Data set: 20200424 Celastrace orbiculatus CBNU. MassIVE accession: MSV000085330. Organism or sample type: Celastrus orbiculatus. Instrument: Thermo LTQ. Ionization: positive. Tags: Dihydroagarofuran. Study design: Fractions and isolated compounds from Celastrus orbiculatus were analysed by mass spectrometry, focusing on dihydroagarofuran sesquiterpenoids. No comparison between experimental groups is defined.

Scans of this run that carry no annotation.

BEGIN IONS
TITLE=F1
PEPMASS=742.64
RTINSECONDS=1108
449.31 14
461.38 5
639.60 11
657.53 73
675.48 100
689.41 4
707.51 3
END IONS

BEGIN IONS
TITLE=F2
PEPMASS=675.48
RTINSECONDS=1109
265.21 6
331.33 2
405.30 4
449.46 12
461.51 8
479.28 2
487.40 2
515.49 6
603.39 4
621.62 13
639.58 33
657.59 100
END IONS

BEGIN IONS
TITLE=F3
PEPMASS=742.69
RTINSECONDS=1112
449.39 13
461.40 4
639.50 9
657.53 69
675.47 100
689.45 4
END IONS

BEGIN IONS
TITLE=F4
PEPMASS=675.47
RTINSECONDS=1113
265.23 6
331.34 4
349.37 2
405.40 4
431.41 2
449.33 13
461.45 7
497.47 3
515.53 8
603.50 3
621.56 12
639.60 28
657.52 100
END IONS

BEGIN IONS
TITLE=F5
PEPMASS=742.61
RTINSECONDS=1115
407.29 2
449.35 15
461.47 5
639.55 11
657.50 73
675.48 100
689.57 3
END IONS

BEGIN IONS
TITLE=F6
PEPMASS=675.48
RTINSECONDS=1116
265.21 4
349.39 2
405.29 5
431.44 2
449.36 10
461.36 6
497.58 2
515.49 9
603.51 4
621.55 12
639.52 29
657.62 100
END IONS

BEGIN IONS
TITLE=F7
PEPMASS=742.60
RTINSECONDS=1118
449.37 13
461.38 5
639.55 10
657.53 69
675.48 100
689.43 4
707.32 3
END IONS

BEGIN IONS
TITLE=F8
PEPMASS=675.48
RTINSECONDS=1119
265.24 7
331.38 3
387.30 3
405.32 6
449.36 9
461.44 7
497.57 3
515.51 10
603.52 4
621.54 14
639.45 28
657.63 100
END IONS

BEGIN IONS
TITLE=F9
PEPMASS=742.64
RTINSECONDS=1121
407.40 2
449.29 13
461.48 5
639.57 11
657.54 70
675.48 100
689.44 3
END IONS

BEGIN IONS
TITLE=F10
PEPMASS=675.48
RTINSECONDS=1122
265.22 4
331.30 2
387.25 2
405.37 5
449.41 10
461.49 7
497.42 3
513.46 2
515.49 6
603.50 3
621.59 13
639.53 31
657.63 100
END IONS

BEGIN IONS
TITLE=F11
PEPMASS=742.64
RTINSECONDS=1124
349.30 2
407.45 2
449.42 13
461.43 5
621.66 3
639.48 10
657.49 68
675.48 100
689.45 4
707.43 3
END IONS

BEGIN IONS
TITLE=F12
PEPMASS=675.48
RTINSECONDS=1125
265.17 5
331.28 3
349.29 3
405.35 4
447.48 2
449.31 10
461.31 5
515.56 7
603.45 2
621.66 13
639.50 26
657.61 100
END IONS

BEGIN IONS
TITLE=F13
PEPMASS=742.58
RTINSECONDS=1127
407.40 2
449.37 12
461.37 5
639.47 10
657.59 65
675.48 100
689.50 4
707.46 3
END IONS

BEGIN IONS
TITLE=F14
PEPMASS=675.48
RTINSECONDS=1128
265.21 6
331.29 3
369.27 2
405.30 4
431.43 2
449.45 10
461.49 10
515.46 8
603.65 2
621.59 11
639.52 33
657.60 100
END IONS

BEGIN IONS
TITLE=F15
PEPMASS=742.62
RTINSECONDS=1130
449.32 13
461.37 4
621.63 2
639.49 10
657.52 69
675.47 100
689.44 4
707.37 3
END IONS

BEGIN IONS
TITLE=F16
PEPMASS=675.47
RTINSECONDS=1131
265.17 4
331.25 2
349.23 2
387.35 3
405.30 4
449.37 12
461.49 7
487.50 3
515.51 7
603.63 4
621.63 12
639.58 30
657.62 100
END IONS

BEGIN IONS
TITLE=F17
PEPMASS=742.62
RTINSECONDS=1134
449.39 10
461.34 3
639.51 10
657.50 60
675.49 100
689.55 3
707.41 3
END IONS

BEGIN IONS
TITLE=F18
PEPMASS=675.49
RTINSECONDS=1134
265.28 4
331.29 2
387.30 2
405.37 3
431.42 2
449.39 13
461.46 7
487.52 2
513.44 2
515.50 8
603.58 3
621.57 13
639.52 31
657.59 100
END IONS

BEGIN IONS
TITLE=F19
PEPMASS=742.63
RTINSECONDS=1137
449.40 12
461.43 4
639.55 10
657.50 65
675.53 100
689.45 4
707.54 2
END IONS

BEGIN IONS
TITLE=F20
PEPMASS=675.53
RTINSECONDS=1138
265.13 5
349.36 2
387.50 2
405.35 3
449.39 12
461.45 8
487.42 3
497.39 3
515.49 7
603.51 3
621.55 14
639.53 32
657.53 100
END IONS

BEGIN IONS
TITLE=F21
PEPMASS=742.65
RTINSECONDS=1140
449.32 11
461.47 4
639.55 10
657.58 68
675.48 100
689.53 4
707.44 3
END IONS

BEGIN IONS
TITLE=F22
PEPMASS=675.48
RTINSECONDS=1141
265.20 6
331.39 2
349.46 2
387.48 2
405.37 4
431.44 3
449.33 15
461.31 7
479.41 2
497.32 3
515.44 7
603.49 3
621.64 11
639.63 35
657.52 100
END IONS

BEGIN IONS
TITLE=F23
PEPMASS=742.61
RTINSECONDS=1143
449.35 14
461.48 4
621.50 3
639.59 12
657.47 72
675.52 100
689.49 4
707.35 4
END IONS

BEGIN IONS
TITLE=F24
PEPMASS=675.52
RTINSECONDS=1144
265.23 4
331.25 3
387.40 3
405.40 5
449.38 11
461.44 9
515.43 8
531.30 2
603.54 3
621.53 13
639.51 31
657.57 100
END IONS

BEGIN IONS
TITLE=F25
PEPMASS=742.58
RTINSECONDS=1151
349.28 2
407.41 3
443.42 2
447.38 2
449.37 25
461.46 11
531.27 3
621.49 4
639.49 17
657.51 100
675.47 79
689.53 4
693.65 3
END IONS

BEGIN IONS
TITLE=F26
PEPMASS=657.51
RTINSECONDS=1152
247.14 3
265.16 7
275.31 2
291.27 2
331.26 4
345.27 3
387.39 6
389.46 7
405.46 3
411.53 5
425.53 4
429.49 8
431.39 3
433.43 3
443.50 13
449.32 8
451.44 3
453.47 3
461.29 2
469.42 8
473.55 3
479.49 8
487.32 6
497.37 10
513.57 4
515.40 6
565.66 2
577.50 4
595.63 12
603.65 6
613.61 7
621.57 38
639.55 100
END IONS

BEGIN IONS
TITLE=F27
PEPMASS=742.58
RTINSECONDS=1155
349.22 2
407.38 3
447.46 2
449.35 26
461.45 13
531.40 3
621.61 5
639.60 18
657.53 100
675.48 75
689.55 2
693.44 3
END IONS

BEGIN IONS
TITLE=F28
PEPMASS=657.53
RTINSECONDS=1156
223.07 2
247.20 2
263.28 2
265.05 5
303.20 3
329.32 3
331.37 4
371.54 2
387.39 6
389.38 5
397.35 3
405.33 3
425.43 6
429.32 4
431.49 2
433.35 2
437.49 2
443.39 5
449.37 10
451.38 5
453.33 3
455.45 3
469.47 12
471.56 4
479.42 6
487.54 7
497.46 13
513.51 4
515.51 4
565.64 2
577.48 5
595.59 5
603.52 6
613.59 5
621.54 44
639.57 100
END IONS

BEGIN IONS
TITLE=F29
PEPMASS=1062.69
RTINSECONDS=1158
449.31 2
461.36 2
639.57 5
657.62 11
941.58 2
959.70 13
977.67 100
995.68 26
1044.73 80
END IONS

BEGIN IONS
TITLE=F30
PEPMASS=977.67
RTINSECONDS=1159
331.31 4
333.40 3
339.49 3
341.35 3
369.39 7
385.47 3
387.38 4
405.29 5
435.19 4
443.26 2
453.36 3
479.54 8
493.68 3
497.53 14
511.39 2
537.60 3
547.55 2
577.67 11
585.45 3
595.61 11
603.68 19
621.59 52
639.52 100
657.59 20
707.65 5
751.56 2
905.89 3
923.69 17
933.54 3
941.72 29
959.67 77
END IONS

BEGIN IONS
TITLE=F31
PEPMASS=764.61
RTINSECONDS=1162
221.21 7
223.17 16
243.30 4
263.14 4
265.22 10
267.10 3
272.30 2
283.28 11
289.28 2
297.35 5
306.96 4
309.35 6
311.12 3
327.24 4
353.16 9
355.01 7
371.32 11
373.55 3
397.30 5
417.39 10
437.39 4
439.43 3
441.39 5
443.28 5
459.47 10
461.37 9
505.36 6
549.40 100
589.41 11
607.36 3
720.71 3
721.68 2
730.61 11
732.46 3
746.70 9
747.51 19
END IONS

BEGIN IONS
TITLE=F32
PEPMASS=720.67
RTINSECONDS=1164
219.05 7
221.07 7
223.13 32
229.10 9
236.98 3
243.17 11
245.17 4
265.29 14
283.23 30
297.46 9
309.26 5
313.29 5
323.38 3
327.29 11
329.28 5
337.23 5
353.35 6
355.07 8
371.29 10
373.45 3
397.52 4
399.42 3
415.42 14
417.45 39
461.26 10
475.51 6
487.23 5
505.32 100
506.24 4
533.21 5
545.33 12
546.08 4
563.44 4
686.35 4
687.06 3
703.66 7
END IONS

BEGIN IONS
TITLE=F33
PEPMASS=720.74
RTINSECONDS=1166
219.14 12
221.16 11
223.03 19
239.16 5
243.28 11
262.83 3
265.19 13
267.14 4
283.29 15
287.04 2
288.46 3
297.42 6
307.25 7
309.08 11
310.76 3
323.11 3
327.13 11
329.24 7
349.34 3
353.38 8
355.04 6
371.29 4
373.41 7
399.19 4
415.27 22
417.15 16
461.32 3
462.31 3
481.84 2
487.36 9
505.46 100
506.49 5
545.29 21
546.20 3
563.56 4
703.25 7
END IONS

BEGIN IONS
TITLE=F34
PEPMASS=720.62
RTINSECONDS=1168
219.17 9
220.98 7
223.19 23
239.19 5
243.22 4
263.17 5
265.16 16
283.33 19
293.19 5
297.43 7
307.20 3
309.19 12
311.28 7
327.31 9
328.71 2
329.44 3
333.71 3
353.27 3
355.14 8
371.24 7
373.29 5
399.12 4
415.37 19
417.02 6
417.78 6
437.29 3
461.45 14
481.29 2
487.22 3
501.36 2
505.40 100
545.42 11
678.27 2
689.65 3
702.97 9
END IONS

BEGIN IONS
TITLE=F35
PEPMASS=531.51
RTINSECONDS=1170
185.14 3
255.20 3
273.18 37
291.18 17
345.31 100
513.45 19
END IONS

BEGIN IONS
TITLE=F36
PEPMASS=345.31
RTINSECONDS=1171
104.88 48
106.86 6
110.99 58
112.67 2
114.94 12
125.05 14
158.97 45
167.17 5
168.89 8
174.97 5
185.17 12
189.03 5
217.03 4
237.28 3
255.22 5
273.32 100
END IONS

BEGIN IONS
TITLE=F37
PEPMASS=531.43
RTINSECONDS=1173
167.09 2
185.06 2
273.16 31
291.14 14
345.25 100
513.33 16
END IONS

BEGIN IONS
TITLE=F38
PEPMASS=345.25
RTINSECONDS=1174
104.81 55
106.74 2
109.17 2
110.99 40
114.89 9
124.84 6
127.05 2
140.94 3
157.14 4
158.85 29
167.13 12
169.20 4
176.88 10
185.02 7
203.10 4
255.22 7
273.30 100
END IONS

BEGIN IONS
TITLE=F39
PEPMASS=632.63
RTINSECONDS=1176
218.97 10
221.05 7
223.05 34
229.13 6
230.42 2
239.23 7
243.20 4
265.23 3
266.95 2
283.40 9
309.23 4
311.11 7
327.26 19
329.30 18
347.19 4
349.34 2
355.10 3
373.33 6
374.46 3
387.40 3
399.23 5
417.26 100
418.49 12
445.34 3
457.39 12
475.35 6
531.42 6
615.24 11
END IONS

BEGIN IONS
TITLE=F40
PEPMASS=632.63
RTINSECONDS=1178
204.97 2
219.06 13
221.15 8
223.12 42
229.03 3
239.10 8
243.10 8
259.06 2
265.05 10
267.14 3
283.35 22
285.18 2
309.19 4
311.14 8
327.28 22
329.29 14
373.32 8
379.54 2
387.40 3
399.26 6
417.33 100
418.44 6
457.25 19
475.42 3
531.48 2
597.44 3
615.21 6
END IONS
